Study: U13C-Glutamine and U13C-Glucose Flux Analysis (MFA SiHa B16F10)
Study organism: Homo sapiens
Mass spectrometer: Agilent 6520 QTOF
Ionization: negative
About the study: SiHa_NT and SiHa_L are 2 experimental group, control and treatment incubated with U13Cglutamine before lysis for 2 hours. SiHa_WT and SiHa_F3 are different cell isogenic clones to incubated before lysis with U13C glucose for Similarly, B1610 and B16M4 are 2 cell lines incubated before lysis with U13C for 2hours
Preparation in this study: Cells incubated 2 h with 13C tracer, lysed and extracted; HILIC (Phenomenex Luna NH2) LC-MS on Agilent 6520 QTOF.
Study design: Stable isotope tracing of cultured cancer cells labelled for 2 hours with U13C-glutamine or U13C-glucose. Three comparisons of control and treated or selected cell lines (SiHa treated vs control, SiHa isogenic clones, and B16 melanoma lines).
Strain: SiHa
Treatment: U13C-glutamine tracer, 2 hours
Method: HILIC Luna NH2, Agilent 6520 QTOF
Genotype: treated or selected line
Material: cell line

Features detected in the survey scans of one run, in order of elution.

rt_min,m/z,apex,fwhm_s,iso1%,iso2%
6.68,327.029,1.1e3,17,-,-
6.68,302.101,9.9e2,13,-,-
6.69,249.036,2.6e3,25,-,-
6.69,292.073,2.0e3,77,-,-
6.69,1041.041,1.5e3,133,-,-
6.71,211.075,2.6e3,99,-,-
6.71,274.053,1.7e3,24,-,-
6.73,171.134,1.5e3,45,-,-
6.73,319.113,1.1e3,14,-,-
6.74,336.898,2.7e3,146,-,-
6.74,599.317,1.9e3,19,35,-
6.74,233.046,1.6e3,71,-,-
6.74,164.034,1.2e3,6,-,-
6.74,209.068,1.2e3,64,-,-
6.76,275.105,2.2e3,255,-,-
6.76,465.167,2.0e3,60,-,-
6.76,186.973,1.7e3,37,-,-
6.76,248.045,1.3e3,43,-,-
6.76,242.168,1.2e3,10,-,-
6.79,372.066,2.6e3,15,-,-
6.79,155.946,2.5e3,138,-,-
6.79,407.159,1.1e3,27,-,-
6.79,361.009,1.0e3,29,-,-
6.81,599.501,1.8e3,38,-,-
6.84,744.549,1.7e3,47,-,-
6.84,795.558,1.2e3,24,-,-
6.84,597.303,9.8e2,27,-,-
6.86,352.856,1.4e3,57,-,-
6.86,248.042,1.1e3,8,-,-
6.88,274.051,1.5e3,10,-,-
6.88,600.501,1.1e3,17,44,-
6.89,327.032,1.2e3,27,-,-
6.89,699.495,1.1e3,45,-,-
6.89,220.061,9.8e2,16,-,-
6.91,310.901,1.7e3,113,-,-
6.93,173.093,1.6e3,12,-,-
6.94,847.599,1.6e3,65,40,-
6.94,176.980,1.4e3,12,-,-
6.94,288.067,1.1e3,49,-,-
6.94,536.506,9.9e2,19,-,-
